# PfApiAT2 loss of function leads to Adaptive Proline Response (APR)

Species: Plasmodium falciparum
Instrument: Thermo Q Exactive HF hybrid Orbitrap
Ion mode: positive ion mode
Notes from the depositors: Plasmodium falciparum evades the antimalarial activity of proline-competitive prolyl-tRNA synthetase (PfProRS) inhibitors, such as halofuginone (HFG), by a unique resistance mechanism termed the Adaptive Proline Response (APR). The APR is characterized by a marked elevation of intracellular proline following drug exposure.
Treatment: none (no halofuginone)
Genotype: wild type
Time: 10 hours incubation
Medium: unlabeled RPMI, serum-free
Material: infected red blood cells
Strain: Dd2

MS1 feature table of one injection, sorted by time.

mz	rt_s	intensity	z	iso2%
90.055	474	9.1e5	-	-
518.300	474	4.9e5	1	-
480.344	474	3.2e5	-	-
546.332	474	1.1e6	1	-
392.033	474	6.7e5	1	-
191.066	474	3.4e5	-	-
370.051	475	2.5e6	1	-
102.128	475	2.6e6	-	-
142.948	475	2.2e6	-	-
122.925	475	1.3e6	-	-
164.930	475	9.9e5	-	-
90.977	475	6.6e5	-	-
294.037	476	9.9e5	1	-
186.230	476	3.1e5	-	-
214.099	476	3.0e5	-	-
122.925	476	1.1e6	-	-
534.332	476	4.9e5	-	-
124.087	476	6.5e5	-	-
214.079	476	3.7e5	-	-
214.081	476	3.5e5	-	-
149.993	476	3.4e5	-	-
186.214	476	3.9e5	-	-
419.177	476	3.2e5	1	-
142.948	477	2.1e6	-	-
335.313	477	1.5e6	-	-
134.019	477	4.7e5	-	-
186.230	477	3.2e5	-	-
315.017	477	1.9e6	1	18
84.911	477	5.5e5	-	-
90.055	477	2.8e6	-	-
520.316	477	1.3e6	1	7
72.081	477	3.0e5	-	-
504.342	478	5.2e5	1	-
147.076	478	4.9e5	-	-
107.070	478	3.2e5	-	-
134.117	478	3.1e5	-	-
390.010	478	4.7e5	1	14
90.055	478	1.7e6	-	-
374.036	478	5.1e5	-	-
368.028	479	1.3e6	1	-
233.035	479	7.8e5	-	-
102.128	479	2.2e6	-	-
352.054	479	1.8e6	1	6
233.059	479	4.1e5	-	-
132.065	479	1.5e6	-	-
348.044	479	5.2e5	-	-
179.048	479	1.5e6	1	-
195.080	479	4.3e5	-	-
214.100	479	3.4e5	-	-
482.360	480	2.4e6	1	-
327.129	480	1.2e6	1	-
347.093	480	6.2e5	-	-
347.050	480	5.8e5	-	-
466.329	480	3.8e5	1	-
323.009	480	4.8e5	-	-
310.086	480	1.8e6	1	-
90.091	480	1.4e6	-	-
120.102	480	4.6e5	-	-
72.081	480	3.6e5	-	-
590.153	480	3.4e5	-	-
546.190	481	1.7e6	-	-
568.171	481	9.3e5	1	-
132.065	481	2.5e6	1	-
374.155	481	2.2e6	1	-
414.234	481	3.0e5	-	-
281.055	481	3.7e5	-	-
553.116	481	3.4e5	-	-
261.101	482	5.2e5	-	-
797.221	482	3.0e5	-	-
559.123	482	2.9e5	-	-
133.061	482	2.9e6	-	-
370.163	482	5.7e5	-	-
547.192	482	3.5e5	-	-
284.163	482	1.9e6	-	-
537.142	482	1.6e6	1	-
612.253	482	9.8e5	-	-
636.334	482	8.5e5	1	-
279.066	482	6.6e5	-	-
99.091	482	6.3e5	-	-
302.114	482	6.0e5	-	-
586.168	482	5.7e5	-	-
716.305	483	3.1e5	-	-
134.045	483	2.5e6	-	-
263.092	483	1.1e6	-	-
76.039	483	9.6e5	-	-
760.268	483	7.5e5	1	-
753.257	483	1.9e6	-	-
715.302	483	1.1e6	-	-
740.284	483	7.9e5	-	-
238.687	483	5.7e5	-	-
131.118	483	5.2e5	-	-
239.529	483	5.1e5	-	-
114.092	483	4.6e5	-	-
755.255	483	4.4e5	1	-
312.195	483	4.1e5	-	-
264.087	484	3.9e5	-	-
116.034	484	9.8e5	-	-
118.065	484	9.3e5	-	-
152.036	484	3.4e5	-	-
759.265	484	2.5e6	-	-
